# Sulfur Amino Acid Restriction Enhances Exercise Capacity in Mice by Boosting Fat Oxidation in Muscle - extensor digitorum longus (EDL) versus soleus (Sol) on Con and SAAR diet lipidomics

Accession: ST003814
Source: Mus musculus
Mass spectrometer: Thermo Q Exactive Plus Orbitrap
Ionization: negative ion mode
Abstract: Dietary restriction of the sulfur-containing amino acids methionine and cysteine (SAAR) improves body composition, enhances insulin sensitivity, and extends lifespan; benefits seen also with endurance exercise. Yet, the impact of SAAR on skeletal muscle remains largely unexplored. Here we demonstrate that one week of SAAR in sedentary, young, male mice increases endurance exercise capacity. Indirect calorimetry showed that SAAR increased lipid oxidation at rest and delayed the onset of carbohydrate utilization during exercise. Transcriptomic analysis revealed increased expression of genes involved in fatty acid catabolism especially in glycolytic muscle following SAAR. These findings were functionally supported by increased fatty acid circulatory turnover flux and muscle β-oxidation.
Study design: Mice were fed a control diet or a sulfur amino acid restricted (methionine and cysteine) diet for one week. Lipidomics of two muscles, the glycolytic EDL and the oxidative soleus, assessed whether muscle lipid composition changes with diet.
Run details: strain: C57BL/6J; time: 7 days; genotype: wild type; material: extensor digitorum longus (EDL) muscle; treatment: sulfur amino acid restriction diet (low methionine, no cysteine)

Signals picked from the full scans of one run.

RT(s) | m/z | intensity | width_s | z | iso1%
849 | 862.540 | 6.3e5 | 10 | 1 | 54
849 | 791.868 | 2.3e5 | 8 | 1 | 47
849 | 397.369 | 1.3e5 | 19 | - | -
849 | 820.509 | 1.0e5 | 10 | - | -
849 | 722.643 | 1.0e5 | 21 | - | -
849 | 552.501 | 9.9e4 | 6 | - | -
849 | 761.930 | 8.0e4 | 15 | - | -
850 | 874.580 | 7.5e5 | 12 | 1 | 57
850 | 768.531 | 5.7e5 | 14 | 1 | 40
850 | 778.561 | 3.8e5 | 10 | 1 | 42
850 | 924.597 | 2.5e5 | 14 | 1 | 50
850 | 612.522 | 1.3e5 | 8 | - | -
850 | 207.139 | 1.2e5 | 10 | - | -
850 | 832.321 | 1.1e5 | 35 | - | -
850 | 998.765 | 1.0e5 | 11 | - | -
852 | 787.832 | 5.5e5 | 11 | - | -
852 | 718.539 | 3.6e5 | 12 | 1 | 41
852 | 851.522 | 2.8e5 | 10 | 1 | 68
852 | 567.512 | 2.4e5 | 10 | - | -
852 | 553.283 | 2.3e5 | 10 | - | -
852 | 493.263 | 1.5e5 | 11 | - | -
852 | 582.511 | 1.3e5 | 7 | - | -
852 | 702.508 | 1.0e5 | 8 | - | -
852 | 760.313 | 9.5e4 | 11 | - | -
852 | 846.482 | 9.2e4 | 8 | - | -
852 | 767.688 | 8.4e4 | 10 | - | -
852 | 780.601 | 7.9e4 | 8 | - | -
853 | 787.814 | 5.9e5 | 12 | 1 | 53
853 | 577.448 | 4.2e5 | 10 | 1 | 47
853 | 395.353 | 3.0e5 | 10 | - | -
853 | 687.545 | 2.8e5 | 14 | 1 | 50
853 | 501.395 | 2.1e5 | 10 | - | -
853 | 930.580 | 2.0e5 | 11 | 1 | 83
853 | 616.446 | 2.0e5 | 21 | - | -
853 | 667.600 | 1.4e5 | 21 | - | -
853 | 625.427 | 9.6e4 | 10 | - | -
854 | 789.216 | 4.6e5 | 11 | 1 | 50
854 | 672.498 | 4.2e5 | 12 | 1 | 39
854 | 561.417 | 1.7e5 | 10 | - | -
854 | 663.567 | 1.6e5 | 12 | - | -
